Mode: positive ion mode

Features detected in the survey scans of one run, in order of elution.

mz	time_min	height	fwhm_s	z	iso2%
159.968	6.40	1.6e1	7	-	-
156.972	6.40	1.6e1	7	-	-
764.267	6.40	1.1e1	6	-	-
102.013	6.41	8.1e0	5	-	-
100.009	6.42	7.1e0	3	-	-
803.202	6.42	6.1e0	4	-	-
125.963	6.42	6.0e0	5	-	-
241.885	6.43	1.5e1	6	-	-
242.893	6.43	3.0e0	4	-	-
143.959	6.44	1.6e1	6	-	-
117.959	6.44	9.2e0	3	-	-
156.968	6.45	1.8e1	3	-	-
157.997	6.46	1.1e1	4	-	-
153.004	6.46	5.1e0	3	-	-
110.019	6.47	3.1e1	11	-	-
111.983	6.48	1.9e1	7	-	-
154.995	6.49	2.6e1	9	-	-
131.962	6.49	5.1e0	4	-	-
144.984	6.49	3.0e0	3	-	-
182.979	6.51	2.2e1	7	-	-
102.092	6.51	1.0e1	9	-	-
110.518	6.51	3.1e0	6	-	-
165.986	6.52	5.7e0	6	-	-
139.990	6.53	1.9e1	4	-	-
149.955	6.54	9.1e0	3	-	-
159.970	6.55	1.3e1	4	-	-
113.022	6.55	6.1e0	5	-	-
117.936	6.55	8.3e0	5	-	-
125.965	6.55	8.1e0	4	-	-
102.013	6.55	7.1e0	5	-	-
111.986	6.57	2.1e1	3	-	-
143.965	6.57	1.3e1	4	-	-
155.968	6.57	3.0e0	5	-	-
167.983	6.57	2.0e0	6	-	-
182.985	6.58	2.1e1	4	-	-
185.988	6.58	9.1e0	10	-	-
124.956	6.58	3.0e0	2	-	-
113.018	6.59	9.1e0	5	-	-
102.036	6.60	5.1e0	2	-	-
463.316	6.60	2.0e0	5	-	-
110.021	6.60	3.1e1	6	-	-
143.957	6.60	1.4e1	4	-	-
142.962	6.60	5.5e0	6	-	-
159.970	6.61	1.7e1	4	-	-
711.366	6.61	5.0e0	7	-	-
137.966	6.62	5.1e0	3	-	-
158.005	6.63	1.4e1	6	-	-
143.960	6.63	1.3e1	12	-	-
111.524	6.64	1.5e1	5	-	-
531.321	6.65	3.0e0	4	-	-
241.881	6.66	1.4e1	5	-	-
100.010	6.66	6.1e0	4	-	-
129.956	6.66	5.1e0	4	-	-
101.009	6.66	3.0e0	4	-	-
126.958	6.66	9.1e0	5	-	-
154.998	6.67	2.6e1	6	-	-
303.888	6.69	1.4e1	4	-	-
102.093	6.69	8.1e0	7	-	-
202.947	6.69	4.1e0	6	-	-
118.961	6.69	2.0e0	3	-	-
112.967	6.70	1.3e1	5	-	-
118.084	6.70	2.0e0	4	-	-
223.989	6.71	9.9e0	4	-	-
158.006	6.72	1.6e1	6	-	-
771.250	6.72	3.0e0	4	-	-
140.999	6.73	7.1e0	5	-	-
100.956	6.73	5.1e0	5	-	-
153.999	6.73	3.0e0	5	-	-
149.022	6.73	3.0e0	7	-	-
102.135	6.73	2.0e0	4	-	-
165.988	6.74	8.1e0	6	-	-
182.985	6.75	2.7e1	4	-	-
100.005	6.75	6.1e0	3	-	-
112.958	6.77	8.9e0	3	-	-
140.962	6.77	6.1e0	4	-	-
143.029	6.77	3.0e0	3	-	-
140.994	6.77	8.1e0	3	-	-
113.020	6.77	6.1e0	4	-	-
110.518	6.77	5.1e0	6	-	-
143.965	6.79	1.4e1	4	-	-
370.852	6.79	5.1e0	4	-	-
111.987	6.80	2.6e1	6	-	-
236.953	6.80	7.1e0	5	-	-
102.502	6.80	4.1e0	4	-	-
131.972	6.81	6.1e0	5	-	-
313.901	6.81	5.1e0	3	-	-
101.071	6.81	4.1e0	5	-	-
130.008	6.82	8.1e0	5	-	-
113.015	6.82	7.3e0	3	-	-
102.091	6.83	1.2e1	7	-	-
117.931	6.83	9.1e0	4	-	-
148.981	6.84	4.1e0	4	-	-
303.886	6.85	1.3e1	4	-	-
124.959	6.85	7.1e0	2	-	-
453.786	6.86	5.1e0	5	-	-
142.966	6.87	6.1e0	4	-	-
156.012	6.87	2.5e0	6	-	-
169.981	6.87	2.5e1	4	-	-
143.959	6.87	1.4e1	5	-	-
282.920	6.87	7.1e0	5	-	-
927.375	6.87	2.0e0	4	-	-
115.967	6.88	2.4e1	7	-	-
158.001	6.88	2.0e1	6	-	-
156.967	6.89	1.5e1	5	-	-
112.962	6.89	1.3e1	3	-	-
101.516	6.89	6.1e0	4	-	-
415.167	6.90	3.0e0	3	-	-
182.985	6.93	2.6e1	3	-	-
239.893	6.93	3.0e0	5	-	-
111.521	6.93	1.6e1	19	-	-
143.964	6.93	1.4e1	7	-	-
144.992	6.93	8.1e0	2	-	-
116.973	6.93	3.0e0	3	-	-
282.908	6.94	3.0e0	5	-	-
201.017	6.95	1.4e1	2	-	-
165.987	6.95	8.5e0	5	-	-
195.932	6.95	2.0e0	4	-	-
125.960	6.96	5.1e0	4	-	-
114.972	6.97	1.5e1	4	-	-
184.991	6.98	1.5e1	5	-	-
124.955	6.98	4.1e0	5	-	-
632.139	6.98	2.0e0	5	-	-
171.997	6.99	1.4e1	6	-	-
143.039	6.99	3.0e0	4	-	-
169.979	7.01	2.0e1	4	-	-
113.012	7.01	9.1e0	8	-	-
101.073	7.01	2.0e0	3	-	-
347.113	7.01	2.0e0	2	-	-
139.987	7.03	2.0e1	3	-	-
236.935	7.03	7.6e0	5	-	-
112.516	7.04	8.1e0	12	-	-
124.955	7.04	4.1e0	5	-	-
156.962	7.06	9.1e0	4	-	-
126.966	7.07	7.1e0	6	-	-
142.993	7.07	6.1e0	3	-	-
144.987	7.07	5.1e0	7	-	-
143.967	7.09	1.4e1	5	-	-
114.971	7.09	1.2e1	8	-	-
176.977	7.09	7.1e0	5	-	-
102.134	7.09	6.1e0	6	-	-
102.096	7.09	9.1e0	7	-	-
245.888	7.09	5.1e0	4	-	-
184.983	7.10	1.8e1	4	-	-
126.961	7.10	8.3e0	4	-	-
365.145	7.11	3.3e1	4	-	-
130.012	7.11	1.4e1	5	-	-
529.163	7.11	7.1e0	5	-	-
195.141	7.12	3.5e1	5	1	-
384.167	7.12	8.7e0	3	-	-
152.995	7.12	6.9e0	6	-	-
140.959	7.12	5.1e0	3	-	-
266.065	7.13	3.6e1	5	-	-
100.510	7.13	2.2e1	12	1	-
679.232	7.13	2.0e0	4	-	-
1516.649	7.13	2.0e0	6	-	-
710.386	7.14	2.4e1	4	-	-
112.966	7.14	1.3e1	8	-	-
117.960	7.14	9.1e0	6	-	-
156.007	7.14	5.1e0	2	-	-
295.242	7.14	3.0e0	3	-	-
145.931	7.15	1.5e1	5	-	-
199.987	7.15	8.4e0	4	-	-
109.102	7.15	3.3e0	3	-	-
351.217	7.15	2.9e1	4	-	-
169.979	7.16	1.8e1	8	-	-
159.966	7.16	1.5e1	7	-	-
199.990	7.16	9.1e0	3	-	-
112.520	7.16	6.1e0	6	-	-
155.974	7.16	4.3e0	4	-	-
199.022	7.16	4.1e0	6	-	-
187.957	7.17	5.6e0	4	-	-
154.993	7.19	2.7e1	7	-	-
158.005	7.19	1.5e1	5	-	-
366.147	7.19	7.1e0	4	-	-
662.303	7.19	3.0e0	4	-	-
111.984	7.20	2.5e1	10	-	-
307.088	7.20	9.8e0	4	-	-
100.015	7.20	5.9e0	5	-	-
199.188	7.20	3.0e0	3	-	-
155.968	7.22	6.1e0	2	-	-
1147.745	7.22	2.0e0	5	-	-
241.885	7.23	1.6e1	9	-	-
113.019	7.23	1.1e1	3	-	-
275.891	7.24	5.1e0	5	-	-
795.400	7.24	2.0e0	4	-	-
139.988	7.25	2.4e1	4	-	-
102.511	7.25	5.1e0	3	-	-
259.891	7.26	5.2e0	6	-	-
154.995	7.26	3.1e1	11	-	-
201.015	7.26	9.1e0	5	-	-
153.010	7.26	7.1e0	4	-	-
662.124	7.26	3.0e0	4	-	-
102.093	7.28	9.1e0	5	-	-
101.011	7.28	3.0e0	8	-	-
109.976	7.28	2.0e0	4	-	-
111.987	7.29	2.4e1	8	-	-
156.972	7.29	1.4e1	7	-	-
153.983	7.30	6.1e0	4	-	-
131.981	7.30	3.0e0	3	-	-
117.961	7.31	9.2e0	8	-	-
